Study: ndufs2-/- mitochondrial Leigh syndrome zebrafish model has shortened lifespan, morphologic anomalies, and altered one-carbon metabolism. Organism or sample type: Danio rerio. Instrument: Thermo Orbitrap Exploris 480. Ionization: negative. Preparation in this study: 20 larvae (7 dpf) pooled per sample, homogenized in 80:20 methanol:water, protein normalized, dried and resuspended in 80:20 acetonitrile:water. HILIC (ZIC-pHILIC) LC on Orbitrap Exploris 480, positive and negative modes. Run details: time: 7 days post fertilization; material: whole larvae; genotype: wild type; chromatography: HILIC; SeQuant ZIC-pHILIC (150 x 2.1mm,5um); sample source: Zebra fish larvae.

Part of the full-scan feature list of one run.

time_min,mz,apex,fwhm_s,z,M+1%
1.09,352.159,5.5e5,14,-,-
1.09,195.103,5.1e5,9,-,-
1.09,92.949,4.8e5,16,-,-
1.09,816.577,4.8e5,21,-,-
1.09,101.173,4.6e5,16,-,-
1.09,631.890,4.6e5,19,-,-
1.09,92.950,4.5e5,16,-,-
1.09,95.281,4.1e5,10,-,-
1.09,556.277,3.8e5,16,-,-
1.09,507.274,3.8e5,13,-,-
1.09,151.113,3.7e5,11,-,-
1.09,97.723,3.5e5,10,-,-
1.09,759.502,3.2e5,17,-,-
1.09,376.997,2.7e5,11,-,-
1.09,466.228,2.6e5,7,-,-
1.11,581.373,2.0e6,14,2,76
1.11,511.274,2.0e6,16,1,27
1.11,374.201,1.8e6,14,1,20
1.11,328.123,1.8e6,11,-,-
1.11,618.883,1.0e6,13,-,-
1.11,527.306,1.0e6,11,-,-
1.11,292.159,1.0e6,11,-,-
1.11,424.217,9.3e5,11,-,-
1.11,290.144,8.9e5,13,-,-
1.11,458.186,8.5e5,11,-,-
1.11,518.314,7.3e5,26,-,-
1.11,239.093,7.2e5,11,-,-
1.11,376.217,7.2e5,14,-,-
1.11,460.764,7.0e5,19,-,-
1.11,762.521,6.1e5,24,-,-
1.11,579.859,5.9e5,14,-,-
1.11,221.155,5.9e5,13,-,-
1.11,843.540,5.5e5,21,-,-
1.11,385.179,5.5e5,20,-,-
1.11,794.536,5.2e5,11,-,-
1.11,622.405,4.6e5,21,-,-
1.11,362.201,4.6e5,14,-,-
1.11,582.882,3.2e5,10,-,-
1.11,358.170,3.0e5,10,-,-
1.14,199.171,1.8e6,11,-,-
1.14,297.148,1.6e6,10,-,-
1.14,364.217,4.5e5,13,-,-
1.14,302.130,4.5e5,21,-,-
1.16,302.144,1.1e6,13,-,-
1.16,595.890,6.5e5,16,-,-
1.16,587.373,3.8e5,9,-,-
1.18,514.293,1.6e6,19,-,-
1.18,276.128,1.4e6,14,-,-
1.18,360.185,1.1e6,14,-,-
1.18,515.318,1.1e6,17,-,-
1.18,370.170,1.1e6,16,-,-
1.18,314.107,9.3e5,11,-,-
1.18,618.381,8.8e5,13,-,-
1.18,829.609,6.8e5,13,-,-
1.18,730.504,6.8e5,19,-,-
1.18,796.545,6.6e5,10,-,-
1.18,257.240,5.4e5,9,-,-
1.18,294.180,5.3e5,23,-,-
1.18,326.144,5.3e5,20,-,-
1.18,162.983,4.3e5,14,-,-
1.21,442.191,1.5e6,20,-,-
1.21,780.483,9.2e5,23,-,-
1.21,274.112,7.0e5,11,-,-
1.21,347.173,6.4e5,14,-,-
1.21,227.129,4.3e5,16,-,-
1.21,128.827,3.1e5,13,-,-
1.23,368.131,1.5e6,11,-,-
1.23,820.572,1.3e6,17,-,-
1.23,744.568,1.2e6,14,1,59
1.23,438.196,5.4e5,16,-,-
1.23,737.538,4.8e5,13,-,-
1.23,349.152,4.7e5,14,-,-
1.23,822.579,4.7e5,13,-,-
1.23,638.400,3.8e5,9,-,-
1.23,519.308,3.5e5,10,-,-
1.26,300.128,5.7e5,19,-,-
1.26,370.128,3.8e5,13,-,-
1.28,94.981,1.1e6,16,-,-
1.28,474.257,5.2e5,13,-,-
1.28,169.099,2.5e5,16,-,-
1.30,582.379,2.0e6,14,1,41
1.30,501.290,2.0e6,20,-,-
1.30,530.302,2.0e6,21,-,-
1.30,492.347,2.0e6,20,1,29
1.30,543.300,1.7e6,29,-,-
1.30,344.118,1.4e6,13,-,-
1.30,594.381,1.4e6,11,1,46
1.30,440.212,1.4e6,14,-,-
1.30,515.296,1.3e6,14,-,-
1.30,475.265,1.2e6,9,2,50
1.30,336.186,1.1e6,13,-,-
1.30,558.334,1.0e6,7,-,-
1.30,485.250,1.0e6,20,2,64
1.30,637.397,8.6e5,19,-,-
1.30,758.499,8.2e5,17,-,-
1.30,609.332,7.8e5,11,-,-
1.30,486.258,7.7e5,11,2,77
1.30,441.159,7.4e5,14,-,-
1.30,448.744,7.0e5,6,-,-
1.30,260.097,6.9e5,9,-,-
1.30,761.583,6.7e5,14,-,-
1.30,121.030,6.5e5,26,-,-
1.30,437.250,6.0e5,11,-,-
1.30,187.134,5.9e5,10,-,-
1.30,209.155,5.8e5,9,-,-
1.30,556.326,5.3e5,9,-,-
1.30,748.502,5.2e5,19,-,-
1.30,720.471,5.2e5,24,-,-
1.30,293.094,5.0e5,9,-,-
1.30,443.195,4.2e5,11,-,-
1.30,473.752,4.1e5,7,-,-
1.30,249.100,3.9e5,7,-,-
1.30,330.102,3.2e5,7,-,-
1.33,449.250,1.9e6,7,-,-
1.33,504.212,1.7e6,17,-,-
1.33,253.145,1.0e6,7,-,-
1.33,509.345,1.0e6,10,-,-
1.33,923.507,6.9e5,11,-,-
1.33,309.171,5.9e5,37,-,-
1.33,552.310,4.5e5,9,-,-
1.33,270.081,4.2e5,6,-,-
1.33,237.125,4.0e5,10,-,-
1.33,476.775,3.9e5,7,-,-
1.33,314.144,3.8e5,11,-,-
1.35,506.326,1.4e6,13,-,-
1.35,248.582,1.3e6,11,-,-
1.35,165.020,1.1e6,50,-,-
1.35,199.134,1.1e6,7,-,-
1.35,392.212,5.2e5,14,-,-
1.35,185.082,5.0e5,6,-,-
1.37,96.970,1.6e6,24,-,-
1.37,292.123,8.2e5,10,-,-
1.40,494.326,1.8e6,29,-,-
1.40,173.119,1.4e6,6,-,-
1.40,358.133,1.3e6,10,-,-
1.40,332.154,1.3e6,7,-,-
1.40,526.295,1.2e6,11,-,-
1.40,925.523,7.2e5,10,-,-
1.40,296.120,6.0e5,6,-,-
1.40,378.196,5.6e5,17,-,-
1.40,456.207,5.0e5,7,-,-
1.42,448.242,1.8e6,13,-,-
1.42,136.943,1.7e6,16,-,-
1.42,450.300,1.6e6,20,-,-
1.42,322.170,1.5e6,9,-,-
1.42,221.082,1.2e6,9,-,-
1.45,301.628,1.8e6,7,-,-
1.47,1057.590,1.9e6,14,-,-
1.47,340.099,1.5e6,13,-,-
1.47,390.196,9.1e5,14,-,-
1.47,151.439,8.6e5,11,-,-
1.49,996.623,1.9e6,9,-,-
1.49,318.139,1.6e6,10,-,-
1.52,388.180,1.4e6,17,-,-
1.52,742.389,1.1e6,14,-,-
1.52,151.392,8.3e5,11,-,-
1.54,296.120,1.8e6,6,-,-
1.54,1010.603,1.6e6,10,-,-
1.54,133.076,1.3e6,16,-,-
1.54,530.440,1.3e6,9,-,-
1.54,315.607,1.1e6,11,-,-
1.57,310.633,2.0e6,7,-,-
1.57,366.160,1.7e6,7,-,-
1.57,256.086,1.6e6,10,-,-
1.57,496.274,1.4e6,6,-,-
1.57,462.300,1.2e6,27,-,-
1.59,643.290,2.0e6,9,-,-
1.59,378.160,1.7e6,10,-,-
1.59,359.181,1.7e6,6,-,-
1.59,201.114,1.2e6,7,-,-
1.59,165.020,8.7e5,7,-,-
1.59,143.035,8.6e5,9,-,-
1.61,717.354,1.9e6,14,-,-
1.61,404.175,1.6e6,6,-,-
1.61,397.187,1.6e6,7,-,-
1.61,328.163,1.6e6,7,-,-
1.61,583.347,1.5e6,21,-,-
1.61,495.747,1.4e6,9,-,-
1.61,199.098,8.4e5,6,-,-
1.64,314.209,1.9e6,4,-,-
1.64,1056.607,1.8e6,7,-,-
1.64,157.087,1.8e6,4,-,-
1.64,481.237,1.7e6,9,-,-
1.64,187.098,1.7e6,4,-,-
1.64,493.245,1.6e6,6,-,-
1.64,596.300,1.5e6,7,-,-
1.64,933.597,1.5e6,4,-,-
1.64,189.114,1.4e6,7,-,-
1.64,905.565,1.3e6,4,-,-
1.64,435.252,1.0e6,4,-,-
1.64,477.250,8.7e5,4,-,-
1.64,550.316,8.1e5,6,-,-
1.64,438.263,7.7e5,9,-,-
1.64,535.198,7.3e5,6,-,-
1.66,476.279,1.9e6,10,-,-
1.66,438.300,1.8e6,11,-,-
1.66,565.363,1.7e6,10,-,-
1.66,582.379,1.4e6,16,-,-
1.66,228.034,1.3e6,7,-,-
1.66,466.331,9.6e5,14,-,-
